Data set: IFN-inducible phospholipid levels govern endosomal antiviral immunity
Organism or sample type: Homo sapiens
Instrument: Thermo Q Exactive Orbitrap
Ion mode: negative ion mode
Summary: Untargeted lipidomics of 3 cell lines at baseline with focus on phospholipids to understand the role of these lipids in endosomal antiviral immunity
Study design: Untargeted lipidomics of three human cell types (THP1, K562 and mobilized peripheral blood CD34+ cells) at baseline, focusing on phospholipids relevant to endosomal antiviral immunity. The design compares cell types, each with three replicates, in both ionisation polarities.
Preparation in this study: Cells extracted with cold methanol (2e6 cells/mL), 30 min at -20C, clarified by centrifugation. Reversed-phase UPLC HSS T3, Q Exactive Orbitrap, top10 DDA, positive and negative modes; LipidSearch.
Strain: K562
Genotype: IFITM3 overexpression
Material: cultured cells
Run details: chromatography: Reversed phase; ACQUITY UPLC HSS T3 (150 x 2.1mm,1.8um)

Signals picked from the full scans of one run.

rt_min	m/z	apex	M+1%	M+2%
0.76	243.197	3.8e3	-	-
0.77	480.987	5.0e3	-	-
0.77	224.105	3.7e3	-	-
0.78	215.094	7.5e3	-	-
0.78	251.116	6.0e3	-	-
0.78	205.099	4.3e3	-	-
0.78	284.163	4.1e3	-	-
0.78	193.087	3.8e3	-	-
0.79	151.087	2.0e4	-	-
0.79	176.960	4.0e3	-	-
0.80	153.103	2.9e4	-	-
0.80	285.208	4.2e3	-	-
0.80	206.945	4.0e3	-	-
0.80	273.137	3.7e3	-	-
0.81	374.994	4.7e3	-	-
0.81	194.938	4.2e3	-	-
0.82	237.975	4.7e3	-	-
0.82	220.914	4.4e3	-	-
0.82	318.976	4.2e3	-	-
0.82	244.121	4.1e3	-	-
0.82	158.072	4.1e3	-	-
0.83	360.978	4.5e3	-	-
0.83	228.161	4.1e3	-	-
0.84	228.125	4.5e3	-	-
0.84	205.160	3.8e3	-	-
0.84	214.906	3.7e3	-	-
0.85	579.030	2.3e4	-	-
0.85	377.035	1.0e4	-	-
0.86	342.046	6.3e3	-	-
0.86	247.121	5.1e3	-	-
0.86	251.203	4.3e3	-	-
0.88	689.049	6.6e3	-	-
0.88	156.056	4.3e3	-	-
0.88	167.107	3.9e3	-	-
0.89	672.062	2.7e4	31	52
0.89	302.535	2.7e4	-	-
0.89	316.891	2.6e4	18	-
0.89	587.033	1.8e4	-	-
0.89	195.906	1.6e4	-	-
0.89	160.976	6.9e3	-	-
